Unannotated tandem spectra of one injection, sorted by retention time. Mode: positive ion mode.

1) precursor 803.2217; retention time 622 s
W, ≤ 4 %: 87.0431 99.0790 108.0892 175.1325 233.1760 380.2506 438.2880 563.3544 583.3970 787.2018 799.5363 800.8748 801.1091 801.4849 801.6790
M, 4–15 %: 81.0324 117.0930 496.3326 687.1419 795.5500 796.5399 800.2618 800.5568 801.2316
S, 15–50 %: 801.5807
Vs, > 50 %: 803.2227

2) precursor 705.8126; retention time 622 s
W, ≤ 4 %: 115.0735 185.1158 186.1212 226.9490 293.1957 295.8469 338.1068 365.0666 367.1399 466.8052 648.1387 687.0045 687.8246 700.5811 702.4489 702.5117 703.5589
M, 4–15 %: 81.0315 87.0438 686.8040 687.4839 688.1562 703.8347 704.1495
S, 15–50 %: 366.1377 687.1335 705.8093
Vs, > 50 %: 365.1354

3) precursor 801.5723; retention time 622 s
S, 15–50 %: 81.0310 87.0430 99.0793 101.0958 117.0920 175.1302 186.1245 206.1447 226.9535 233.1744 273.1817 389.2642 447.2907 497.3340 525.3474 525.8449 563.3682 583.3986 679.4653 680.4682 737.5195 795.5424 796.5710 798.5565 799.5726 799.9291 800.0533
Vs, > 50 %: 801.5680

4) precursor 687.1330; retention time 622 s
W, ≤ 4 %: 81.0309 99.0793 101.0952 117.0908 157.1216 175.1313 186.1226 215.1461 233.1734 247.8275 267.1758 305.8705 325.2173 389.2502 409.2676 438.2861 447.2924 467.3094 467.8087 496.3225 505.3337 563.3759 621.4170 679.4644 679.8118
M, 4–15 %: 685.1523
S, 15–50 %: 685.4354
Vs, > 50 %: 687.1376

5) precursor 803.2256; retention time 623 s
W, ≤ 4 %: 81.0310 99.0802 101.0943 117.0891 157.1207 175.1340 229.1489 267.1782 363.9114 438.2983 438.7953 447.2988 467.3064 467.8112 496.8367 525.3543 554.8657 737.5112 799.5726 800.8837
M, 4–15 %: 496.3311 554.3653 621.4227 795.5453 800.5469 801.2224
S, 15–50 %: 801.5666
Vs, > 50 %: 803.2193

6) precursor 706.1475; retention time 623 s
W, ≤ 4 %: 99.0788 157.1245 367.1444 409.2706 525.8474 666.8321 702.4913
M, 4–15 %: 87.0440 186.1219 337.0980 447.2893 467.2969 686.7934 687.7663 687.7997 703.6038 703.8217 704.1542 704.4681
S, 15–50 %: 366.1384 687.1338 687.4698
Vs, > 50 %: 365.1358 706.1431

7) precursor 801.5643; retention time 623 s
S, 15–50 %: 81.0315 267.1769 305.8737 313.1987 344.9011 363.8944 389.2647 409.2626 409.7686 447.2953 467.3120 496.8288 554.8625 583.3888 612.4172 641.9236 679.4489 738.5085 796.5546 799.5226 799.5828 800.0295
Vs, > 50 %: 87.0449 117.0908 496.3471 554.3764

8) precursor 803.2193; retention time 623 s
W, ≤ 4 %: 87.0418 101.0962 117.0902 200.1216 244.1677 291.2123 325.2184 337.1003 344.8955 380.2463 383.2617 438.2853 467.3067 496.3241 621.4175 687.1384 737.5004 795.5499 795.9020 799.6100 800.6208
M, 4–15 %: 175.1303 363.9189 800.5489 800.8941
S, 15–50 %: 801.2277 801.5648
Vs, > 50 %: 803.2175

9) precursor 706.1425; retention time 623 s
W, ≤ 4 %: 99.0797 118.0921 157.1036 186.1234 248.8295 305.8716 389.2542 583.3823 641.9435 671.6984 698.7422 703.8248
M, 4–15 %: 115.0735 117.0897 215.1611 247.8237 337.1030 338.1037 679.4554 687.4618 687.7911 704.4768
S, 15–50 %: 366.1423 686.7994 687.1342
Vs, > 50 %: 365.1365 706.1462

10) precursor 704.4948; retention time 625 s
M, 4–15 %: 81.0310 87.0432 99.0787 115.0749 117.0904 157.1217 175.1322 177.1162 200.1210 215.1465 233.1708 261.1732 295.8558 344.9064 383.2590 447.2921 496.3215 563.3757 681.9805 686.8042 687.1405 702.0323
S, 15–50 %: 366.1388 704.4861
Vs, > 50 %: 365.1369

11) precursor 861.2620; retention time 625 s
W, ≤ 4 %: 567.4043 621.4121
M, 4–15 %: 87.0421 99.0834 175.1322 215.1477 337.1041 447.2932 560.5260 641.4221 641.9340 737.5084 795.5585 802.8965 803.2186 803.5485 835.5944 853.5941 855.7164 857.6566 858.0726 858.2892 858.6003 858.6611 859.0575
S, 15–50 %: 859.2817 859.6168
Vs, > 50 %: 861.2637

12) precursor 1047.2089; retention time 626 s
M, 4–15 %: 87.0441 99.0822 175.0318 229.1236 255.1577 258.1707 325.2305 360.2469 801.5544 814.5311 841.4550 853.6035 909.9483 912.6279 961.0209 1018.7223 1019.2228 1019.7184 1023.7105 1024.2018 1024.7113 1043.2688 1044.3015 1044.6650
S, 15–50 %: 1044.2134 1044.7279
Vs, > 50 %: 1045.2350 1047.2067

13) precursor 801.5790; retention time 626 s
S, 15–50 %: 233.1769 247.8308 363.9179 364.2525 389.2521 409.7669 422.2968 438.2853 466.2865 467.3094 496.3258 496.8475 505.3348 525.3475 553.3596 554.3842 554.8638 563.3818 680.4515 737.4992 799.4858 799.5342 799.9285
Vs, > 50 %: 87.0437 117.0894 795.5527

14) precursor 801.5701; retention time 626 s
M, 4–15 %: 561.3799 612.4058 759.5233
S, 15–50 %: 99.0811 175.1321 305.8590 331.7215 337.1099 345.2353 363.9153 409.2683 438.2909 438.7981 447.3007 496.3268 505.3471 554.3709 554.8691 563.3828 583.8963 621.4103 690.4726 737.5045 795.5400 797.5302
Vs, > 50 %: 801.5741

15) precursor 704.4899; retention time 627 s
M, 4–15 %: 81.0314 101.0949 115.0733 175.1338 186.1264 200.1185 261.1740 267.1728 334.8902 371.2354 467.3085 525.3516 563.3746 621.4160 679.4542 698.8187 702.4888
S, 15–50 %: 87.0450 117.0909 215.1484 244.1601 366.1393 704.4835
Vs, > 50 %: 365.1321

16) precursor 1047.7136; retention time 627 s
W, ≤ 4 %: 145.0846 273.7790 337.0999 345.2275 621.4542 679.4739 687.4747 720.4733 845.6197 853.5911 918.6489 1018.7101 1019.2221 1023.7614 1024.6663 1024.7158 1041.9315 1043.5923
M, 4–15 %: 87.0452 99.0799 117.0887 1024.2004 1045.1125
S, 15–50 %: 1044.2208 1044.7206 1045.2245 1045.7542
Vs, > 50 %: 1047.7129

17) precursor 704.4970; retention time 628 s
M, 4–15 %: 81.0330 99.0794 175.1353 186.1242 200.1239 229.1408 233.1695 261.1638 302.2047 313.1978 331.2099 409.2632 438.2922 505.3285 563.3694 583.3915 621.4131 679.4643 680.4617 687.1459 701.3927 702.1557 702.4849
S, 15–50 %: 87.0433 117.0909 366.1417
Vs, > 50 %: 365.1378

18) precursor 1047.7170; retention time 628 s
W, ≤ 4 %: 81.0300 145.0891 157.1223 175.1289 200.1388 559.5115 591.3539 679.4585 703.1360 795.5480 851.3359 912.6558 1018.6792 1019.2139 1023.6840 1024.7098 1025.1931 1043.7819 1043.9753 1045.1531 1045.9177
M, 4–15 %: 87.0450 1024.2065 1044.2238 1044.7229 1045.7474
S, 15–50 %: 1045.2312
Vs, > 50 %: 1047.7170

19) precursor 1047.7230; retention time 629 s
W, ≤ 4 %: 81.0315 101.0955 200.1268 204.1304 213.1169 319.2166 383.1683 649.4280 737.5111 795.4976 911.6248 963.1973 1018.6981 1019.1992 1024.7251 1025.1614 1025.7050 1043.6205 1046.0708
M, 4–15 %: 87.0442 117.0906 1023.7079 1024.2141 1044.2360 1044.7250 1045.2393 1045.7509
Vs, > 50 %: 1047.7241

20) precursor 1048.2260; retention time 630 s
W, ≤ 4 %: 97.0667 115.0771 117.0964 186.1222 360.2575 534.3647 564.3759 674.3791 970.6808 1025.2278 1028.7438 1044.6475 1045.4540 1046.5432 1046.5963
M, 4–15 %: 87.0442 389.2555 853.5898 1023.7050 1024.2004 1045.6581 1046.2638
S, 15–50 %: 1044.2205 1044.7365 1045.2369 1045.7484
Vs, > 50 %: 1046.7104 1048.2256

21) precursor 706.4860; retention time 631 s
W, ≤ 4 %: 81.0310 87.0425 101.0957 175.1324 215.1475 229.1413 233.1740 244.1672 247.8321 273.1876 286.8589 389.2594 438.2857 447.2906 467.3099 496.3349 505.3398 679.4531 699.1550
M, 4–15 %: 117.0906 325.2165 366.1398 703.8187 704.1519 704.4937 704.8322
S, 15–50 %: 365.1366
Vs, > 50 %: 706.4858

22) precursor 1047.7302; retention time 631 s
W, ≤ 4 %: 81.0313 99.0820 117.0900 186.1230 200.1210 203.1234 213.1087 505.3291 563.3794 738.5014 795.5468 796.5444 853.6024 854.5840 911.6158 965.6893 1023.6935 1024.7141 1044.1256 1045.6541
M, 4–15 %: 87.0438 1024.2008 1045.2400 1045.2815
S, 15–50 %: 1044.2252 1044.7313 1045.7538
Vs, > 50 %: 1047.7277

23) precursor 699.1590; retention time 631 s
S, 15–50 %: 99.0816 117.0902 200.1232 215.1477 229.1435 244.1646 247.8310 267.1780 313.2000 337.1079 342.2216 389.2529 409.2690 438.2860 447.2986 496.3345 559.5217 560.5137 563.3766 621.4193 679.4523 696.1298 696.8071 697.1426
Vs, > 50 %: 87.0435 186.1228 467.3153 696.4691

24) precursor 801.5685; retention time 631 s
M, 4–15 %: 108.0849 799.9128
S, 15–50 %: 87.0460 117.0924 175.1344 186.1230 233.1729 291.2211 313.1948 364.2550 389.2498 467.3085 496.3361 505.3271 554.3667 554.8779 563.3815 583.3889 621.4197 641.4504 737.4991 794.5807 795.5384 796.4689 796.5429
Vs, > 50 %: 801.5682

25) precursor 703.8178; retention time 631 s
S, 15–50 %: 99.0794 101.0970 117.0902 175.1348 215.1466 233.1723 244.1642 267.1786 302.2140 305.8756 313.1972 363.9122 366.1400 389.2563 409.2678 438.2908 447.2950 467.3079 496.3340 505.3332 525.3500 621.4188 679.4527 699.1613 700.4745
Vs, > 50 %: 87.0446 365.1353 703.8145

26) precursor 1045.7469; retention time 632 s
M, 4–15 %: 319.2135 366.1409 447.3105 476.8527 563.3790 970.6649 1043.7584
S, 15–50 %: 87.0433 117.0939 175.1310 203.1298 389.2511 505.3380 621.4180 679.4553 737.4959 795.5329 853.5976 911.6262 969.6624 995.6815 1023.7173 1024.2063 1041.7703 1042.7562 1043.2635
Vs, > 50 %: 1044.2245 1045.7521

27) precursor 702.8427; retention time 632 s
S, 15–50 %: 87.0435 99.0799 175.1320 186.1251 215.1456 273.1934 302.2054 305.8723 306.2086 342.2252 389.2498 409.2695 438.2874 438.7936 467.8062 496.3332 505.3357 563.3842 621.4210 679.4577 699.4752 699.9848 700.4709
Vs, > 50 %: 117.0907 247.8300 365.1368 447.2900 467.3115

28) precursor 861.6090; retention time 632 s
W, ≤ 4 %: 371.2410 422.3074 447.2882 612.4238 853.5859 859.0981
M, 4–15 %: 87.0444 157.1217 364.2505 389.2610 467.8078 554.3748 555.3710 559.5152 641.4399 795.5365 802.8959 803.2220 803.5623 857.6669 857.9601 858.5950 858.6531 859.6143 859.7628
S, 15–50 %: 859.2817 859.9493
Vs, > 50 %: 861.5999

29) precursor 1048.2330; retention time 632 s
W, ≤ 4 %: 87.0440 99.0829 117.0903 157.1187 505.3400 563.3841 621.4108 680.4695 737.5081 738.5074 795.5410 853.5840 854.6103 855.5883 911.6309 969.6874 1023.6938 1024.1942 1024.6970 1044.2130 1046.5509 1046.6060
M, 4–15 %: 1044.7365 1045.7555 1046.2622
S, 15–50 %: 1045.2515 1046.7047
Vs, > 50 %: 1048.2317

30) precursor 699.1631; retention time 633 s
S, 15–50 %: 81.0298 186.1268 215.1499 286.8633 305.8769 371.2396 380.2438 438.7819 505.3466 554.3831 559.5178 564.3801 680.4695 696.1295
Vs, > 50 %: 87.0419 99.0802 117.0911 233.1754 247.8297 389.2480 409.2742 447.3026 466.3027 467.3108 563.3774 621.4167 679.4641 696.4685

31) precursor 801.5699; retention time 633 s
M, 4–15 %: 101.0977 159.1427 175.1328 244.1675 306.2070 351.2271 409.2679 505.3335 525.8538 563.3815 738.5024 757.0156 796.5568
S, 15–50 %: 99.0824 115.0739 117.0916 233.1776 438.2919 496.3328 496.8345 525.3553 554.3691 621.4167 679.4579 737.4990 795.5389 799.9028
Vs, > 50 %: 801.5665

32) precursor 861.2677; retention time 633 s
W, ≤ 4 %: 99.0796 117.0939 175.1342 383.9605 467.3133 496.3329 525.3506 526.3539 583.3944 621.4229 670.4551 795.5564 803.2161 803.8743 855.5979 859.4958
M, 4–15 %: 438.2939 737.5151 803.5679 857.6642 857.7234 857.9750 858.5977 858.6572 859.2704 859.6858
S, 15–50 %: 859.6150
Vs, > 50 %: 861.2673

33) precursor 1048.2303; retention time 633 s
W, ≤ 4 %: 87.0449 99.0800 117.0907 175.1322 331.2146 389.2530 505.3407 563.3762 621.4175 679.4570 737.5085 795.5435 807.4597 853.5886 911.6273 969.6488 1023.7057 1024.1914 1025.2095 1044.8695 1046.4121
M, 4–15 %: 1044.2292 1044.7313 1045.2465 1046.2560
S, 15–50 %: 1045.7537 1046.7091
Vs, > 50 %: 1048.2306

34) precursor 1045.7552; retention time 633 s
M, 4–15 %: 81.0291 87.0427 99.0801 157.1045 186.1231 446.2836 706.4855 739.5159 796.5298 853.5882 912.6152 960.1434 969.6703 1024.2086 1024.7078 1029.7400 1042.7577 1044.1139
S, 15–50 %: 117.0935 175.1355 621.4162 679.4560 737.5031 795.5521 911.6259 1023.6973
Vs, > 50 %: 1044.2233 1045.7532

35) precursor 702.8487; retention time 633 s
S, 15–50 %: 81.0323 175.1331 247.8322 344.9011 371.2405 438.2853 496.3288 680.4640 699.9748
Vs, > 50 %: 87.0432 99.0796 117.0915 186.1240 215.1472 273.1863 305.8700 363.9086 365.1369 389.2496 447.2980 467.3117 467.8098 505.3333 563.3748 621.4193 679.4594 699.1625 699.4776

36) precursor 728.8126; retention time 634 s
W, ≤ 4 %: 90.9752 337.0992 658.9088 661.4711 686.3026 686.3478 688.4453 710.8071 725.5879
M, 4–15 %: 226.9541 447.2946 685.3674 687.4451 705.4637 707.4961 707.8288 725.1746 725.4774 725.5175 725.8250 726.1772 726.4952
S, 15–50 %: 686.4420 706.1528 706.8220 707.1630
Vs, > 50 %: 685.4368 706.4895

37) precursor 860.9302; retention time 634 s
W, ≤ 4 %: 101.0966 215.1454 370.2464 584.4001 641.9488 670.4446 841.5742
M, 4–15 %: 117.0918 175.1342 186.1253 409.2639 467.8107 525.3519 554.3757 559.5164 583.3937 583.8932 795.5387 802.8895 803.2181 803.5657 803.8944 853.5914 857.6729 857.9548 858.6428
S, 15–50 %: 859.2949
Vs, > 50 %: 860.9335

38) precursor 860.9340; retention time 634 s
W, ≤ 4 %: 175.1333 363.9126 459.9759 554.3828 603.4138 706.4901 738.5123 853.5928 855.9127 858.5771
M, 4–15 %: 117.0907 305.8709 313.2021 409.2642 525.3519 641.4396 706.1527 737.5109 802.8904 803.2240 803.5549 803.9045 857.6666 858.0757 858.2926 858.6779
S, 15–50 %: 859.2748
Vs, > 50 %: 860.9324

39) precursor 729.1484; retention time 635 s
W, ≤ 4 %: 87.0443 133.0871 157.1230 293.2098 352.8931 560.0499 647.4451 726.0377
M, 4–15 %: 467.8168 706.5969 707.0392 707.4936 707.8213 725.1627 725.5880 726.1158 726.1606 726.4995
S, 15–50 %: 686.4403 687.4428 706.1545 706.8223 707.1558 725.4993 725.8223 727.4770
Vs, > 50 %: 685.4341 706.4867

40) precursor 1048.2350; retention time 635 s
W, ≤ 4 %: 99.0799 117.0910 331.2097 389.2498 447.2877 621.4161 623.4211 679.4637 680.4580 737.5041 738.5142 795.5458 796.5715 853.5748 854.5887 911.6204 969.6826 1024.1998 1024.7008 1044.2158 1046.3630 1046.5107
M, 4–15 %: 1044.7355 1045.2551 1046.2604 1046.7019
S, 15–50 %: 1045.7550
Vs, > 50 %: 1048.2350

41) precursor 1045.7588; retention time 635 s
M, 4–15 %: 233.1784 505.3379 912.6175 1011.0584 1023.6006 1039.3013 1042.7456
S, 15–50 %: 87.0439 389.2477 447.2897 563.3879 621.4201 622.4160 679.4543 737.5055 738.4954 795.5443 796.5530 853.5767 911.6264 969.6727 1023.7034 1024.7205 1027.7172 1042.7822 1043.2677 1044.2351
Vs, > 50 %: 1045.7572

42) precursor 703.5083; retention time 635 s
S, 15–50 %: 87.0445 99.0813 101.0962 157.1225 175.1314 186.1273 215.1466 247.8333 305.8697 380.2431 409.2662 438.2893 467.8081 525.3520 525.8497 563.3724 680.4720 698.8239
Vs, > 50 %: 117.0910 267.1781 365.1388 389.2537 447.2915 467.3087 496.8322 505.3383 621.4183 679.4655

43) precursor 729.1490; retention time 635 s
W, ≤ 4 %: 641.1316
M, 4–15 %: 101.0700 117.0867 325.2166 681.7146 685.3564 687.4403 688.4507 706.4017 707.4890 707.8118 725.1548 726.0189 726.1730 726.4788 726.5220 726.5962 727.3528 727.4219
S, 15–50 %: 706.8165 707.1484 725.4935 725.8311 727.4760
Vs, > 50 %: 685.4366 686.4397 706.1486 706.4878

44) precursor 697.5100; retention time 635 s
S, 15–50 %: 81.0322 157.1021 215.1470 228.8195 233.1728 302.2066 371.2414 583.3981 679.4615 695.4743
Vs, > 50 %: 87.0443 99.0804 117.0910 175.1330 186.1247 247.8309 248.1653 267.1806 325.2236 389.2541 409.2674 438.2735 447.2943 467.3124 496.3287 505.3344 559.5307 621.4181

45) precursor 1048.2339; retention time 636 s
W, ≤ 4 %: 81.0302 87.0440 157.1236 389.2536 505.3359 621.4217 679.4670 680.4594 706.1514 737.4999 795.5437 796.5469 853.5847 854.5901 911.6345 969.6725 1027.7083 1037.2280 1044.2074 1044.2765 1044.7311 1046.1720 1046.5983
M, 4–15 %: 1045.2523 1045.7590 1046.2543 1046.7089
Vs, > 50 %: 1048.2333

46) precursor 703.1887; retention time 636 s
S, 15–50 %: 87.0436 99.0807 117.0914 157.1024 157.1232 175.1306 247.8324 267.1780 273.1884 286.8635 380.2474 438.7943 467.8167 496.3301 505.3353 525.3504 554.8707 621.4183 680.4600 699.4803
Vs, > 50 %: 81.0313 233.1745 305.8760 365.1370 438.2898 447.2944 467.3121 679.4649

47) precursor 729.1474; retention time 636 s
W, ≤ 4 %: 531.3466 543.9745 575.4900 648.4891 724.9938 725.1767 726.8406
M, 4–15 %: 331.2298 337.1051 686.2861 687.4649 706.4030 707.4836 707.8386 725.5758 725.8229 726.0062 726.4716 727.6035
S, 15–50 %: 686.4373 706.8197 707.1518 725.4969 726.1718 727.4708
Vs, > 50 %: 685.4384 706.1505 706.4891

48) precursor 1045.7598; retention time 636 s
S, 15–50 %: 99.0820 157.1231 186.1257 197.1142 331.2132 389.2556 447.2870 545.3707 564.3792 679.4532 737.4976 738.4972 796.5396 854.5924 912.6300 970.6726 1024.2029 1044.2434
Vs, > 50 %: 81.0312 87.0463 117.0902 505.3365 563.3777 621.4141 795.5494 853.5908 911.6258 969.6719

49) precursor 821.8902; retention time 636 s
M, 4–15 %: 75.0523 81.0303 203.1269 226.9531 311.2181 332.2582 466.6825 597.3978 706.1404 706.4717 779.4896 786.0042 786.5375 803.2242 803.5505 803.5865 803.8473 803.8983 806.2184 806.8853 807.2261 819.2631 820.1169
S, 15–50 %: 87.0459 802.8784 819.8924
Vs, > 50 %: 820.2365 821.8912

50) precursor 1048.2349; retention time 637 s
W, ≤ 4 %: 87.0445 99.0825 115.0745 117.0889 175.1339 186.1244 206.1450 233.1827 505.3335 563.3813 621.4214 679.4609 680.4709 737.4994 739.5050 795.5591 853.5676 854.5862 912.6340 1024.2074 1037.2498 1044.2271 1044.7245
M, 4–15 %: 1045.2533 1046.2563 1046.7048
S, 15–50 %: 1045.7574
Vs, > 50 %: 1048.2340

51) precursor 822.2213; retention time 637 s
M, 4–15 %: 217.1083 337.1120 345.2281 359.2000 395.2816 696.4595 706.1595 706.4867 706.8128 707.1711 713.4924 764.8624 787.0327 803.5722 803.8854 806.8881 818.0670 818.5546 818.6171 819.0870 820.7010
S, 15–50 %: 87.0451 802.8922 803.2187 819.9047 820.2297 820.5605
Vs, > 50 %: 822.2247

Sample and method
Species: Homo sapiens
Mass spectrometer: maXis
Sample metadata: material: feces
Study: Danone fermentation study
